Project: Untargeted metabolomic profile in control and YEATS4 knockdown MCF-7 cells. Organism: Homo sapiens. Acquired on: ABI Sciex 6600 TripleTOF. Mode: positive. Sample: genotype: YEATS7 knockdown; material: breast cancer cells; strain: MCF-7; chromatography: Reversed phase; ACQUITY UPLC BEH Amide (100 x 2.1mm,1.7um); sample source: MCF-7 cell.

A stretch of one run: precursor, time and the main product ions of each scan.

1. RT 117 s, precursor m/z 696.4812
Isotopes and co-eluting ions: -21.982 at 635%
100.012 <250>
184.082 <749>
185.084 <250>
227.048 <250>
247.994 <250>
390.728 <250>
425.650 <250>
485.875 <250>
495.407 <250>
519.468 <999>
526.678 <250>
555.442 <250>
660.464 <500>
696.485 <749>

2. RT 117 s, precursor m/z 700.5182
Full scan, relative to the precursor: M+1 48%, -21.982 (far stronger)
40.006 <6>
58.066 <6>
71.076 <6>
86.099 <32>
146.983 <56>
184.082 <97>
450.301 <13>
472.300 <13>
495.451 <42>
517.452 <113>
559.494 <13>
641.446 <243>
696.467 <13>
700.523 <999>

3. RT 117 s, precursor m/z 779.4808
60.944 <36>
86.100 <36>
92.874 <36>
125.000 <36>
146.988 <36>
184.080 <982>
185.080 <107>
231.015 <36>
292.261 <36>
517.443 <107>
638.510 <71>
641.436 <272>
700.527 <999>
720.485 <71>

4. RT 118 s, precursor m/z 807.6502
86.103 <20>
124.999 <20>
133.089 <41>
135.038 <20>
143.129 <20>
173.039 <20>
184.080 <999>
185.078 <102>
196.154 <20>
215.140 <20>
232.208 <41>
666.553 <41>
761.492 <61>
804.601 <356>

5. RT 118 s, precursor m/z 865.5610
47.904 <179>
150.088 <179>
174.967 <179>
184.084 <714>
185.082 <357>
195.140 <179>
222.156 <179>
264.027 <179>
282.822 <179>
287.745 <179>
298.915 <179>
778.580 <357>
780.586 <714>
854.599 <999>

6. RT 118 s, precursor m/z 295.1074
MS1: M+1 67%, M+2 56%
60.018 <333>
72.020 <333>
80.957 <333>
101.055 <333>
102.045 <333>
122.103 <333>
136.071 <999>
149.033 <333>
174.076 <333>
177.220 <333>
178.787 <333>
208.909 <333>
209.824 <333>
216.100 <333>

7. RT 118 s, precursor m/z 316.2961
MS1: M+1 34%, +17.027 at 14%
55.057 <250>
57.074 <250>
60.047 <749>
67.061 <250>
70.068 <250>
71.089 <250>
81.071 <250>
83.085 <500>
88.046 <250>
94.066 <250>
157.080 <500>
256.104 <999>
257.115 <500>
280.278 <749>

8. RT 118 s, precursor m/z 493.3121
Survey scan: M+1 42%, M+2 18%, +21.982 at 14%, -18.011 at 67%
57.077 <81>
81.072 <81>
83.086 <162>
84.050 <81>
92.050 <81>
97.110 <162>
109.080 <162>
155.018 <244>
256.111 <162>
265.278 <162>
339.302 <999>
385.104 <162>
475.176 <162>
475.308 <162>

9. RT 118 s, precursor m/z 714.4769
53.983 <34>
76.978 <34>
86.102 <34>
116.005 <34>
146.985 <67>
183.114 <67>
184.082 <280>
509.491 <67>
523.506 <67>
573.513 <999>
608.435 <67>
655.446 <168>
664.516 <287>
700.520 <67>

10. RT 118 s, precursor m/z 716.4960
162.959 <25>
184.078 <209>
311.267 <15>
573.526 <25>
575.527 <999>
655.457 <15>
657.405 <54>
714.538 <39>

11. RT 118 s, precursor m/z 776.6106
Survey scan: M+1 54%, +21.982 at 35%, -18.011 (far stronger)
86.100 <22>
125.008 <22>
147.007 <22>
184.078 <581>
185.082 <43>
341.322 <22>
522.387 <33>
575.530 <378>
635.530 <22>
657.420 <54>
716.504 <54>
742.608 <22>
758.594 <136>
776.610 <999>

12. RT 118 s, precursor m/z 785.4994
86.098 <22>
87.107 <22>
158.100 <11>
162.963 <11>
184.080 <999>
184.935 <11>
185.084 <142>
262.056 <22>
644.579 <45>
700.512 <73>
726.435 <22>
727.523 <22>
758.609 <45>
776.617 <176>

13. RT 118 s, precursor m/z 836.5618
54.033 <32>
65.903 <32>
125.004 <32>
163.998 <32>
184.080 <999>
185.084 <63>
262.060 <176>
385.286 <126>
526.326 <63>
665.186 <63>
695.585 <63>
696.545 <63>
777.530 <63>
816.605 <126>

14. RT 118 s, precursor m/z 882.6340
43.922 <70>
62.004 <70>
81.935 <70>
184.082 <350>
194.246 <70>
212.807 <70>
228.127 <70>
262.038 <70>
328.234 <70>
386.426 <70>
540.148 <70>
619.673 <70>
640.867 <70>
836.642 <999>

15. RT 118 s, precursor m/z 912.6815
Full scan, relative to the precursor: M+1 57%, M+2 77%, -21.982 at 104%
51.062 <93>
54.982 <93>
78.979 <93>
87.094 <93>
103.978 <93>
104.955 <93>
157.932 <93>
158.116 <186>
184.080 <464>
414.847 <186>
773.839 <186>
797.561 <186>
882.648 <464>
912.681 <999>

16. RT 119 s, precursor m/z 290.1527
58.067 <121>
60.049 <243>
68.050 <243>
72.082 <121>
74.066 <243>
79.056 <121>
88.079 <243>
118.091 <364>
122.090 <243>
125.055 <243>
148.137 <243>
154.135 <243>
242.254 <999>
272.268 <243>

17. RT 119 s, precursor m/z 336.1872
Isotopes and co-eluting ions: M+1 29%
77.036 <41>
89.063 <41>
91.049 <41>
99.034 <41>
101.052 <41>
105.071 <999>
124.050 <41>
128.897 <41>
160.046 <82>
176.075 <82>
177.087 <41>
201.116 <41>
242.251 <123>
290.278 <82>

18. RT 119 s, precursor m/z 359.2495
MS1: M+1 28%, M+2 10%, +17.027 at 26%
97.012 <240>
105.074 <481>
121.100 <120>
127.170 <120>
238.226 <999>
255.187 <240>
269.117 <240>
271.096 <240>
279.190 <481>
296.217 <821>
314.230 <361>
336.192 <240>
342.221 <481>
359.253 <361>

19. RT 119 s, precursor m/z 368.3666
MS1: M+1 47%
69.071 <200>
81.072 <400>
99.998 <200>
101.062 <200>
123.094 <200>
144.156 <200>
210.042 <200>
217.184 <200>
232.185 <200>
238.189 <200>
264.281 <200>
271.098 <400>
296.222 <400>
309.292 <999>

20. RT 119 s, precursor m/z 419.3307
43.055 <200>
55.992 <200>
57.071 <599>
71.090 <400>
85.103 <999>
91.870 <200>
134.091 <200>
149.028 <799>
223.091 <200>
251.314 <200>
265.264 <200>
355.062 <200>
359.344 <200>
368.424 <599>

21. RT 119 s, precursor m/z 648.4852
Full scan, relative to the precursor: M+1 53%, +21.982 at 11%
71.087 <25>
89.056 <25>
151.064 <25>
177.085 <25>
184.080 <999>
190.795 <25>
236.790 <25>
285.734 <25>
340.284 <25>
368.259 <25>
500.934 <25>
506.419 <25>
507.476 <50>
631.381 <50>

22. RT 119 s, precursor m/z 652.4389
45.031 <62>
83.049 <62>
89.062 <186>
93.894 <62>
133.089 <124>
184.076 <999>
185.084 <248>
186.082 <186>
221.145 <124>
230.867 <124>
534.333 <124>
631.364 <124>
635.442 <124>
648.492 <248>

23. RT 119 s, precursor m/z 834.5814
64.916 <14>
86.096 <55>
90.018 <14>
104.110 <14>
125.002 <14>
143.834 <14>
154.969 <14>
184.082 <999>
184.901 <14>
185.086 <27>
186.078 <14>
652.507 <55>
693.596 <27>
813.889 <27>

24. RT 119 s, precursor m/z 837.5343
51.005 <21>
85.030 <21>
125.002 <21>
140.069 <21>
162.191 <21>
175.086 <21>
184.080 <430>
184.927 <21>
185.082 <64>
187.174 <21>
212.160 <21>
215.126 <21>
752.556 <125>
834.635 <999>

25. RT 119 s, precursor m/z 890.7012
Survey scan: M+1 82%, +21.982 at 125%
60.987 <87>
81.038 <87>
110.011 <87>
170.007 <87>
184.080 <433>
185.080 <173>
195.236 <87>
199.223 <87>
205.821 <87>
217.932 <87>
227.905 <87>
811.293 <173>
837.659 <630>
890.699 <999>

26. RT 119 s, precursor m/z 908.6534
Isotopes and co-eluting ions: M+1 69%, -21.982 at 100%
86.098 <47>
134.939 <47>
184.080 <500>
185.092 <47>
268.895 <47>
276.299 <47>
282.751 <47>
312.252 <47>
327.844 <47>
333.153 <47>
335.680 <47>
452.179 <95>
890.699 <189>
908.644 <999>

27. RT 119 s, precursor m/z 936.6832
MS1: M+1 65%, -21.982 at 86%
72.941 <92>
86.099 <92>
103.998 <92>
116.919 <92>
156.189 <92>
177.040 <92>
184.082 <184>
241.152 <92>
243.926 <92>
287.321 <92>
302.029 <92>
904.615 <184>
908.648 <368>
936.685 <999>

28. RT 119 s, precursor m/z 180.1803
41.040 <211>
45.035 <819>
55.056 <211>
57.068 <316>
77.035 <211>
79.056 <316>
81.073 <211>
93.075 <316>
96.081 <211>
97.997 <316>
107.051 <999>
108.046 <211>
123.854 <211>
138.047 <211>

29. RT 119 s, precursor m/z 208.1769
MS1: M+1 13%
56.026 <23>
59.050 <70>
67.052 <23>
68.084 <23>
70.044 <23>
79.054 <46>
82.991 <23>
86.059 <23>
123.069 <46>
142.093 <46>
178.134 <46>
192.146 <93>
193.152 <438>
208.174 <999>

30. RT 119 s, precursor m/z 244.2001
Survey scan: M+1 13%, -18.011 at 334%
43.056 <454>
55.055 <647>
57.074 <497>
67.055 <451>
69.070 <816>
71.086 <380>
81.072 <824>
83.086 <978>
95.088 <929>
97.103 <999>
107.089 <553>
121.105 <737>
163.153 <719>
180.180 <830>
